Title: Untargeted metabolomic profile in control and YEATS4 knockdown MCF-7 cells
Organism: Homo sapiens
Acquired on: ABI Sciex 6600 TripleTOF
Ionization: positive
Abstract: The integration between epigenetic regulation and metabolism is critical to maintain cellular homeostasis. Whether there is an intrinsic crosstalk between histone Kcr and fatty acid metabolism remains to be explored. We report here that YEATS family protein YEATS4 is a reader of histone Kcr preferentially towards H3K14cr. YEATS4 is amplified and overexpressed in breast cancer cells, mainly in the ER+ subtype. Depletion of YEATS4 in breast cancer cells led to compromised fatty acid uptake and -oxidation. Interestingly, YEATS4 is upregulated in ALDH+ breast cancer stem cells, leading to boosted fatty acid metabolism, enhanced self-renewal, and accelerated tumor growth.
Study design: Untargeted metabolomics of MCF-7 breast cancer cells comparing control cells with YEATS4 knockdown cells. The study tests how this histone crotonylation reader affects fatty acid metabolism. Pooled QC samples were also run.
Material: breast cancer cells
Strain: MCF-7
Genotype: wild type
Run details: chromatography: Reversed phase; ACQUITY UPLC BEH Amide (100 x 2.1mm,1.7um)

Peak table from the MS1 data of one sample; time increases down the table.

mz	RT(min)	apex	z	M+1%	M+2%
800.796	7.12	1.6e3	3	151	-
692.355	7.13	2.8e3	2	70	-
661.143	7.13	1.5e3	1	38	-
88.024	7.13	1.4e3	-	-	-
266.052	7.13	1.2e3	-	-	-
651.395	7.13	1.2e3	2	78	-
280.105	7.15	1.8e3	-	-	-
160.047	7.15	1.7e3	-	-	-
359.137	7.15	1.3e3	-	-	-
315.184	7.15	1.3e3	-	-	-
527.178	7.16	4.5e3	1	18	-
475.228	7.16	1.7e3	-	-	-
727.356	7.16	1.6e3	-	-	-
708.132	7.16	1.5e3	-	-	-
522.223	7.16	1.5e3	-	-	-
272.182	7.18	8.1e3	1	12	-
246.190	7.18	4.1e3	-	-	-
560.301	7.18	3.6e3	-	-	-
822.395	7.18	2.4e3	1	46	-
576.250	7.18	2.4e3	-	-	-
349.196	7.18	1.7e3	-	-	-
373.223	7.18	1.5e3	-	-	-
192.045	7.18	1.4e3	-	-	-
1131.346	7.19	7.2e3	1	8	35
1134.346	7.19	6.0e3	-	-	-
1131.493	7.19	5.9e3	-	-	-
290.157	7.19	3.9e3	-	-	-
992.308	7.19	3.8e3	2	73	-
473.167	7.19	3.7e3	-	-	-
992.676	7.19	3.5e3	2	64	-
1137.347	7.19	3.2e3	1	30	-
1130.916	7.19	2.8e3	1	93	-
319.173	7.19	2.5e3	-	-	-
1137.058	7.19	2.2e3	1	106	-
1136.632	7.19	1.8e3	-	-	-
882.053	7.19	1.7e3	-	-	-
991.803	7.19	1.4e3	-	-	-
994.926	7.19	1.4e3	2	153	-
1139.911	7.19	1.3e3	1	65	-
661.352	7.19	1.2e3	-	-	-
261.046	7.20	9.3e3	-	-	-
283.030	7.20	8.1e3	-	-	-
1131.202	7.20	7.3e3	1	12	-
1134.205	7.20	6.8e3	-	-	-
1133.779	7.20	6.2e3	1	69	-
1134.488	7.20	6.1e3	-	-	-
1133.635	7.20	6.1e3	1	88	-
1133.923	7.20	6.0e3	1	65	-
1131.058	7.20	5.8e3	1	33	-
1134.064	7.20	5.6e3	1	40	-
1131.633	7.20	4.9e3	-	-	-
992.055	7.20	4.4e3	2	82	-
1133.490	7.20	4.3e3	-	-	-
992.182	7.20	4.2e3	2	69	-
990.181	7.20	4.0e3	-	-	-
989.930	7.20	4.0e3	-	-	-
990.055	7.20	3.7e3	-	-	-
1137.487	7.20	3.6e3	-	-	-
1131.778	7.20	3.6e3	-	-	-
1137.630	7.20	3.6e3	-	-	-
275.182	7.20	3.5e3	-	-	-
1137.772	7.20	3.5e3	-	-	-
1137.915	7.20	3.2e3	-	-	-
991.930	7.20	2.7e3	2	127	-
517.141	7.20	2.6e3	-	-	-
1137.201	7.20	2.6e3	1	58	-
989.804	7.20	2.5e3	2	126	-
990.431	7.20	2.2e3	-	-	-
1136.778	7.20	2.2e3	-	-	-
1136.921	7.20	2.0e3	-	-	-
995.056	7.20	1.8e3	2	106	-
880.160	7.20	1.7e3	-	-	-
881.942	7.20	1.6e3	3	92	-
331.179	7.20	1.6e3	-	-	-
180.092	7.20	1.6e3	-	-	-
1151.099	7.20	1.4e3	2	153	-
994.799	7.20	1.4e3	2	120	-
990.551	7.20	1.3e3	-	-	-
880.381	7.20	1.3e3	-	-	-
305.012	7.20	1.3e3	-	-	-
882.380	7.20	1.2e3	-	-	-
923.292	7.20	1.2e3	-	-	-
417.177	7.20	1.2e3	-	-	-
360.153	7.22	2.6e3	-	-	-
595.987	7.22	2.2e3	-	-	-
465.249	7.22	1.8e3	-	-	-
920.843	7.22	1.7e3	-	-	-
920.730	7.22	1.3e3	-	-	-
298.995	7.22	1.3e3	-	-	-
407.246	7.22	1.2e3	-	-	-
112.053	7.23	9.8e3	1	5	-
328.088	7.23	8.3e3	-	-	-
263.096	7.23	7.8e3	-	-	-
72.083	7.23	7.0e3	1	5	-
148.065	7.23	5.9e3	-	-	-
374.171	7.23	4.8e3	-	-	-
679.156	7.23	3.1e3	1	31	-
584.111	7.23	1.2e3	-	-	-
276.166	7.24	1.1e4	-	-	-
346.058	7.24	5.5e3	-	-	-
567.336	7.24	3.5e3	1	36	-
669.827	7.24	3.0e3	-	-	-
248.043	7.26	6.0e3	-	-	-
249.080	7.26	3.4e3	-	-	-
904.393	7.26	2.6e3	-	-	-
847.461	7.26	2.5e3	1	41	-
504.201	7.26	1.9e3	-	-	-
451.256	7.26	1.7e3	-	-	-
926.373	7.26	1.4e3	-	-	-
384.041	7.26	1.2e3	-	-	-
404.228	7.27	1.7e3	-	-	-
345.086	7.27	1.6e3	-	-	-
725.164	7.27	1.6e3	-	-	-
116.074	7.27	1.5e3	-	-	-
424.233	7.27	1.5e3	2	51	-
526.146	7.27	1.3e3	-	-	-
677.915	7.28	9.1e3	2	69	-
474.759	7.28	2.7e3	2	48	-
362.078	7.28	2.5e3	-	-	-
391.209	7.28	2.3e3	-	-	-
211.045	7.28	1.4e3	-	-	-
1057.914	7.30	7.2e3	3	142	-
1065.247	7.30	5.5e3	3	150	-
1063.593	7.30	3.1e3	3	140	-
360.153	7.30	3.0e3	-	-	-
737.423	7.30	2.1e3	2	79	-
948.516	7.30	2.1e3	1	46	-
594.296	7.30	1.9e3	-	-	-
1072.572	7.30	1.7e3	3	137	-
318.189	7.30	1.5e3	-	-	-
532.294	7.30	1.4e3	-	-	-
375.237	7.30	1.2e3	-	-	-
152.062	7.31	1.0e4	1	6	-
386.061	7.31	3.9e3	1	15	-
553.159	7.31	2.0e3	-	-	-
390.213	7.31	1.7e3	-	-	-
331.088	7.31	1.3e3	-	-	-
583.172	7.33	9.2e3	1	23	14
547.268	7.33	5.4e3	-	-	-
605.155	7.33	2.6e3	1	27	-
418.219	7.33	1.8e3	-	-	-
261.165	7.33	1.3e3	-	-	-
442.060	7.33	1.2e3	1	26	-
576.321	7.34	2.1e3	-	-	-
418.222	7.34	1.8e3	-	-	-
736.439	7.34	1.6e3	2	50	-
273.047	7.34	1.6e3	-	-	-
686.381	7.34	1.6e3	-	-	-
653.180	7.35	2.1e3	1	29	-
250.997	7.38	4.7e3	-	-	-
484.271	7.38	2.9e3	1	23	-
259.123	7.38	1.9e3	-	-	-
735.939	7.38	1.7e3	1	47	-
1043.620	7.38	1.2e3	2	122	-
250.102	7.40	4.3e3	-	-	-
419.205	7.40	2.5e3	-	-	-
372.238	7.40	2.4e3	-	-	-
619.330	7.41	6.4e3	1	25	-
471.309	7.41	3.3e3	1	26	-
298.108	7.41	2.7e3	-	-	-
497.133	7.41	1.9e3	-	-	-
755.770	7.41	1.8e3	3	111	-
1133.158	7.41	1.5e3	2	132	-
236.159	7.42	8.9e3	2	25	-
433.220	7.42	2.8e3	-	-	-
771.294	7.42	2.5e3	1	42	-
749.313	7.42	2.4e3	-	-	-
236.659	7.42	2.2e3	-	-	-
606.109	7.44	5.7e3	-	-	-
762.310	7.44	5.4e3	1	31	-
444.049	7.44	5.4e3	-	-	-
784.291	7.44	2.9e3	1	34	-
571.210	7.44	2.0e3	-	-	-
857.210	7.44	1.7e3	2	105	-
516.261	7.44	1.2e3	1	31	-
335.077	7.45	1.1e4	1	13	-
306.087	7.45	3.7e3	-	-	-
142.030	7.45	3.7e3	-	-	-
854.921	7.45	2.8e3	2	90	-
389.119	7.45	2.7e3	-	-	-
470.163	7.45	2.3e3	-	-	-
857.460	7.45	2.0e3	-	-	-
362.099	7.45	1.5e3	-	-	-
733.877	7.47	2.3e3	2	74	-
705.365	7.47	1.2e3	-	-	-
634.136	7.48	9.2e3	1	23	13
235.642	7.48	6.5e3	-	-	-
920.385	7.48	1.8e3	-	-	-
572.132	7.48	1.3e3	-	-	-
470.280	7.49	2.2e3	-	-	-
492.260	7.49	2.2e3	-	-	-
1082.196	7.49	2.0e3	-	-	-
1086.789	7.49	1.8e3	-	-	-
1086.586	7.49	1.4e3	-	-	-
1086.998	7.49	1.3e3	-	-	-
1091.188	7.49	1.3e3	-	-	-
310.213	7.50	2.0e3	-	-	-
243.035	7.50	1.8e3	-	-	-
329.017	7.50	1.6e3	-	-	-
244.174	7.50	1.3e3	-	-	-
